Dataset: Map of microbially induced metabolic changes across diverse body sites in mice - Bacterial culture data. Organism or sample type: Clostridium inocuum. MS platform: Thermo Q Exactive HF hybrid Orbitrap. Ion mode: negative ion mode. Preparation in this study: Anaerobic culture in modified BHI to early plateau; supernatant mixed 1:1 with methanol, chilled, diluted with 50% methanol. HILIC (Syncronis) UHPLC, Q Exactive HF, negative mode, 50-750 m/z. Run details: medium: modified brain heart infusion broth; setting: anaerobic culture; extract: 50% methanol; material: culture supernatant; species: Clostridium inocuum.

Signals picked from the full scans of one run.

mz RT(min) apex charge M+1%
204.050 2.26 1.8e4 - -
219.959 2.26 9.8e3 - -
187.021 2.27 6.2e4 1 6
101.024 2.27 3.9e4 - -
345.129 2.27 3.2e4 1 17
239.076 2.27 2.8e4 1 8
201.956 2.27 2.5e4 - -
361.160 2.27 2.4e4 1 19
100.926 2.27 1.7e4 - -
367.110 2.27 1.6e4 1 18
341.043 2.27 1.0e4 - -
186.933 2.27 9.9e3 - -
225.150 2.28 1.0e4 - -
171.040 2.30 1.2e4 - -
473.163 2.30 1.1e4 - -
325.012 2.31 2.3e4 1 12
100.926 2.31 1.4e4 - -
489.194 2.31 1.3e4 - -
275.102 2.31 1.1e4 - -
452.213 2.32 1.3e4 - -
451.181 2.33 5.4e4 1 22
259.074 2.33 2.3e4 1 15
310.103 2.33 1.2e4 - -
181.097 2.33 1.1e4 - -
348.116 2.33 1.0e4 - -
119.059 2.33 1.0e4 - -
467.212 2.35 5.5e4 1 21
375.139 2.35 1.6e4 - -
146.927 2.35 1.5e4 - -
483.244 2.36 1.6e4 1 30
468.216 2.36 1.4e4 - -
293.074 2.37 3.7e4 1 12
141.019 2.37 1.8e4 - -
226.084 2.37 1.4e4 - -
332.085 2.37 1.4e4 1 19
83.025 2.38 5.8e4 - -
326.134 2.38 2.0e4 - -
301.139 2.40 1.4e4 - -
146.927 2.40 1.4e4 - -
309.105 2.41 1.6e4 - -
100.926 2.43 1.6e4 - -
343.149 2.45 7.0e4 1 17
146.927 2.47 1.3e4 - -
117.919 2.50 6.3e4 - -
100.926 2.54 1.8e4 - -
273.087 2.54 1.0e4 - -
199.977 2.55 2.8e4 - -
300.029 2.59 2.0e4 - -
287.123 2.60 2.4e4 - -
185.042 2.60 1.6e4 - -
306.093 2.60 1.3e4 - -
69.009 2.64 1.0e4 - -
89.008 2.65 1.0e4 - -
117.078 2.65 9.9e3 - -
192.066 2.66 8.4e4 1 10
83.025 2.66 6.6e4 - -
216.980 2.66 2.8e4 - -
286.014 2.66 1.7e4 1 12
88.040 2.67 7.4e4 - -
89.008 2.69 2.3e4 - -
202.964 2.70 1.3e4 - -
271.998 2.71 7.2e4 1 8
281.086 2.71 4.5e4 1 11
89.040 2.73 2.7e4 - -
104.043 2.73 2.4e4 - -
115.897 2.73 1.3e4 - -
83.025 2.74 7.6e4 - -
257.982 2.74 3.3e4 - -
89.040 2.75 4.5e4 - -
89.008 2.75 4.5e4 - -
100.926 2.75 2.1e4 - -
229.118 2.75 1.1e4 - -
89.017 2.76 1.0e4 - -
89.009 2.78 4.4e4 - -
100.926 2.78 2.2e4 - -
190.017 2.79 4.8e4 1 8
90.009 2.80 3.8e4 - -
325.112 2.80 1.5e4 - -
112.040 2.80 1.4e4 - -
89.008 2.83 7.4e4 - -
89.040 2.83 6.1e4 - -
100.926 2.83 1.6e4 - -
89.018 2.83 1.4e4 - -
89.019 2.83 1.1e4 - -
89.039 2.84 1.6e4 - -
89.017 2.84 1.2e4 - -
83.025 2.85 8.8e4 - -
216.087 2.85 2.9e4 - -
89.028 2.85 1.2e4 - -
161.045 2.86 2.2e4 1 9
89.018 2.86 1.4e4 - -
89.017 2.88 1.5e4 - -
221.949 2.88 1.2e4 - -
157.871 2.88 9.5e3 - -
226.801 2.89 1.1e4 - -
197.056 2.90 8.5e4 - -
176.038 2.90 7.7e4 - -
89.031 2.90 1.2e4 - -
89.008 2.91 9.6e4 - -
155.873 2.91 2.6e4 - -
89.017 2.91 1.4e4 - -
313.048 2.91 1.4e4 - -
123.027 2.91 1.2e4 - -
184.043 2.91 1.1e4 - -
244.027 2.92 1.5e4 - -
89.018 2.92 1.5e4 - -
89.030 2.92 1.4e4 - -
198.022 2.94 1.6e4 - -
89.018 2.94 1.6e4 - -
89.031 2.94 1.5e4 - -
247.808 2.94 1.2e4 - -
89.009 2.95 9.6e4 - -
115.943 2.95 1.1e4 - -
157.871 2.95 1.0e4 - -
189.095 2.96 9.9e3 - -
89.040 2.97 8.8e4 - -
89.017 2.97 1.8e4 - -
89.018 2.97 1.7e4 - -
89.040 2.99 2.2e4 - -
89.018 2.99 1.6e4 - -
89.009 3.00 5.7e4 - -
89.030 3.00 1.5e4 - -
83.025 3.01 8.3e4 - -
89.019 3.01 1.8e4 - -
89.009 3.05 4.8e4 - -
89.030 3.06 2.0e4 - -
182.045 3.06 1.2e4 - -
231.043 3.06 1.1e4 - -
89.008 3.07 9.1e4 - -
83.025 3.08 9.0e4 1 3
89.031 3.08 1.7e4 - -
89.009 3.09 7.5e4 - -
186.954 3.09 1.9e4 - -
89.019 3.09 1.6e4 - -
90.028 3.09 1.4e4 - -
89.040 3.14 9.1e4 - -
244.075 3.14 2.0e4 - -
240.977 3.14 1.4e4 - -
89.040 3.15 4.5e4 - -
106.041 3.17 1.3e4 - -
100.915 3.18 1.3e4 - -
138.019 3.19 2.9e4 - -
309.108 3.20 1.1e4 - -
217.011 3.21 7.2e4 1 8
312.119 3.21 4.6e4 - -
100.925 3.21 3.3e4 - -
339.115 3.21 3.0e4 - -
334.100 3.21 2.9e4 - -
152.961 3.21 2.4e4 - -
160.061 3.21 2.2e4 - -
183.113 3.21 1.8e4 - -
269.024 3.21 1.4e4 - -
144.990 3.21 1.3e4 - -
137.024 3.21 1.2e4 - -
132.074 3.21 9.7e3 - -
165.055 3.22 7.5e4 1 10
139.944 3.22 6.0e4 - -
169.025 3.22 4.7e4 - -
295.089 3.22 2.6e4 - -
229.068 3.22 2.0e4 - -
191.006 3.22 1.8e4 - -
181.939 3.22 1.5e4 - -
215.053 3.22 1.5e4 - -
143.034 3.22 1.2e4 - -
249.084 3.22 1.1e4 - -
124.001 3.23 5.3e4 - -
84.990 3.23 4.0e4 - -
172.985 3.23 3.1e4 - -
100.914 3.23 2.1e4 - -
190.949 3.23 1.7e4 - -
147.029 3.23 1.1e4 - -
234.975 3.23 1.1e4 - -
80.011 3.23 1.0e4 - -
149.027 3.24 7.1e4 1 6
87.008 3.24 7.0e4 - -
111.019 3.24 3.9e4 - -
100.926 3.24 3.5e4 - -
184.933 3.24 3.2e4 - -
202.040 3.24 3.1e4 1 21
133.014 3.24 2.9e4 - -
136.051 3.24 1.9e4 - -
187.021 3.24 1.9e4 - -
69.009 3.24 1.6e4 - -
88.800 3.24 1.5e4 - -
89.249 3.24 1.5e4 - -
372.092 3.24 1.3e4 - -
152.032 3.24 1.2e4 - -
185.042 3.24 1.1e4 - -
151.996 3.24 1.1e4 - -
214.107 3.25 6.8e4 1 11
110.035 3.25 4.2e4 - -
89.018 3.25 3.5e4 - -
251.920 3.25 2.1e4 - -
400.886 3.25 1.9e4 - -
280.079 3.25 1.9e4 - -
137.891 3.25 1.4e4 - -
323.052 3.25 1.3e4 - -
154.959 3.25 9.9e3 - -
146.921 3.26 5.6e4 - -
356.861 3.26 4.4e4 1 25
256.936 3.26 4.1e4 - -
186.954 3.26 3.8e4 - -
100.952 3.26 3.8e4 - -
236.816 3.26 3.6e4 - -
89.028 3.26 2.9e4 - -
295.734 3.26 2.6e4 - -
198.863 3.26 2.4e4 - -
117.924 3.26 1.9e4 - -
115.943 3.26 1.5e4 - -
191.019 3.26 1.2e4 - -
170.938 3.26 1.1e4 - -
372.834 3.26 1.0e4 - -
187.097 3.26 1.0e4 - -
145.959 3.26 9.8e3 - -
235.819 3.28 3.2e4 - -
128.928 3.28 1.7e4 - -
239.076 3.28 1.6e4 - -
244.847 3.29 5.1e4 - -
297.732 3.29 3.5e4 1 15
377.107 3.29 3.3e4 1 16
194.905 3.29 3.3e4 - -
89.017 3.29 3.0e4 - -
182.988 3.29 1.7e4 - -
237.816 3.29 9.3e3 - -
201.858 3.30 5.3e4 - -
333.081 3.30 4.9e4 1 14
102.937 3.30 3.5e4 - -
245.847 3.30 1.1e4 - -
89.019 3.31 2.5e4 - -
309.108 3.31 1.9e4 - -
115.943 3.31 1.7e4 - -
343.891 3.31 1.6e4 - -
349.789 3.31 1.6e4 - -
88.800 3.31 1.6e4 - -
351.786 3.31 1.5e4 - -
288.873 3.31 1.3e4 - -
144.955 3.31 1.3e4 - -
218.102 3.31 1.1e4 - -
231.047 3.31 1.0e4 - -
328.808 3.31 9.9e3 - -
332.085 3.31 9.7e3 - -
312.835 3.32 5.3e4 1 21
230.102 3.32 2.5e4 - -
261.063 3.32 2.2e4 - -
310.103 3.32 2.0e4 - -
100.914 3.33 4.5e4 - -
89.029 3.33 3.2e4 - -
190.947 3.33 2.2e4 - -
353.134 3.33 2.0e4 - -
202.856 3.33 1.1e4 - -
229.118 3.33 1.0e4 - -
204.050 3.34 3.9e4 - -
250.107 3.34 2.5e4 - -
199.850 3.34 1.4e4 - -
293.074 3.34 1.3e4 - -
261.774 3.34 9.8e3 - -
89.031 3.35 3.2e4 - -
337.100 3.35 2.5e4 - -
323.084 3.35 2.0e4 - -
411.879 3.35 1.7e4 - -
263.102 3.35 1.5e4 - -
451.181 3.35 1.1e4 - -
437.165 3.35 1.0e4 - -
243.043 3.36 1.4e4 - -
318.069 3.36 1.3e4 - -
296.087 3.36 1.0e4 - -
491.249 3.36 9.8e3 - -
136.862 3.36 9.6e3 - -
89.017 3.37 2.6e4 - -
115.897 3.37 1.5e4 - -
89.029 3.38 1.9e4 - -
279.058 3.38 1.2e4 - -
89.019 3.39 2.8e4 - -
89.031 3.39 2.4e4 - -
90.028 3.39 1.9e4 - -
88.993 3.39 1.2e4 - -
89.013 3.39 1.1e4 - -
89.042 3.41 1.5e4 - -
100.952 3.42 2.9e4 - -
89.019 3.42 2.5e4 - -
89.030 3.42 2.3e4 - -
245.971 3.42 1.7e4 - -
118.926 3.42 1.3e4 - -
206.048 3.42 1.2e4 - -
89.035 3.42 9.4e3 - -
298.103 3.43 1.2e4 - -
325.100 3.44 1.5e4 - -
325.139 3.44 1.1e4 - -
250.071 3.45 3.9e4 1 12
209.066 3.45 1.0e4 - -
298.941 3.46 9.0e4 - -
329.134 3.46 6.4e4 1 14
243.097 3.46 5.0e4 - -
109.999 3.46 3.2e4 - -
212.055 3.46 3.2e4 - -
100.914 3.46 3.1e4 - -
121.981 3.46 2.7e4 - -
273.108 3.46 1.3e4 - -
287.123 3.46 1.1e4 - -
170.045 3.46 9.6e3 - -
89.040 3.47 7.9e4 - -
89.017 3.47 2.6e4 - -
89.029 3.48 2.9e4 - -
89.008 3.49 7.5e4 - -
158.045 3.49 1.9e4 - -
93.009 3.49 1.2e4 - -
226.829 3.50 5.1e4 - -
157.025 3.50 2.3e4 - -
226.799 3.50 1.1e4 - -
351.079 3.50 1.1e4 - -
224.802 3.52 4.4e4 - -
89.017 3.52 2.3e4 - -
226.801 3.52 1.7e4 - -
289.742 3.52 1.6e4 - -
115.897 3.52 1.1e4 - -
156.102 3.52 9.5e3 - -
240.134 3.53 4.7e4 1 14
266.063 3.53 4.6e4 1 10
220.813 3.53 3.2e4 - -
100.914 3.53 2.8e4 - -
249.807 3.53 2.1e4 - -
287.745 3.53 1.7e4 - -
198.807 3.53 1.6e4 - -
216.087 3.53 1.3e4 - -
276.110 3.53 1.3e4 - -
144.045 3.53 1.3e4 - -
344.006 3.53 1.0e4 - -
182.118 3.53 9.9e3 - -
160.061 3.54 8.0e4 - -
330.165 3.54 1.6e4 - -
380.712 3.54 1.4e4 - -
94.004 3.55 6.6e4 - -
117.918 3.55 4.9e4 - -
231.966 3.55 1.5e4 - -
273.901 3.55 1.0e4 - -
297.938 3.55 1.0e4 - -
89.009 3.56 4.4e4 - -
98.949 3.56 2.6e4 - -
59.996 3.56 2.2e4 - -
89.018 3.56 2.0e4 - -
274.118 3.56 1.1e4 - -
89.030 3.57 2.2e4 - -
96.960 3.58 4.8e4 - -
100.926 3.58 4.1e4 - -
124.954 3.58 2.6e4 - -
180.878 3.58 1.5e4 - -
89.031 3.59 2.5e4 - -
244.849 3.59 1.5e4 - -
117.928 3.61 6.5e4 - -
129.019 3.61 6.4e4 - -
89.017 3.61 2.2e4 - -
346.103 3.61 1.4e4 - -
362.134 3.61 1.4e4 - -
243.079 3.61 1.2e4 - -
330.075 3.61 9.4e3 - -
89.039 3.62 8.3e4 - -
173.045 3.63 2.6e4 - -
175.060 3.63 1.1e4 - -
93.009 3.64 3.0e4 - -
89.019 3.64 1.7e4 - -
241.972 3.65 6.2e4 - -
155.951 3.65 6.0e4 - -
100.926 3.65 4.5e4 - -
213.888 3.65 2.3e4 - -
89.031 3.65 1.9e4 - -
199.019 3.65 1.1e4 - -
263.123 3.66 2.7e4 - -
258.108 3.66 2.5e4 - -
318.108 3.66 1.5e4 - -
257.030 3.66 1.2e4 - -
343.022 3.66 1.0e4 - -
102.019 3.67 6.4e4 - -
311.084 3.67 5.9e4 1 9
267.058 3.67 3.5e4 - -
89.008 3.67 3.0e4 - -
100.952 3.67 2.3e4 - -
284.087 3.67 2.3e4 - -
306.069 3.67 2.1e4 - -
155.082 3.67 1.9e4 - -
90.028 3.67 1.8e4 - -
422.116 3.67 1.8e4 - -
285.105 3.67 1.4e4 - -
373.171 3.67 1.2e4 - -
298.996 3.67 1.2e4 - -
115.943 3.67 1.0e4 - -
139.051 3.67 1.0e4 - -
241.079 3.67 9.4e3 - -
83.025 3.68 5.1e4 - -
107.025 3.68 4.0e4 - -
174.040 3.68 3.4e4 - -
245.965 3.68 3.4e4 - -
399.150 3.68 2.7e4 1 20
272.103 3.68 2.5e4 - -
221.053 3.68 1.6e4 - -
187.006 3.68 1.3e4 - -
427.131 3.68 1.0e4 - -
327.058 3.68 1.0e4 - -
94.004 3.69 8.5e4 - -
161.045 3.69 8.1e4 - -
144.959 3.69 2.4e4 - -
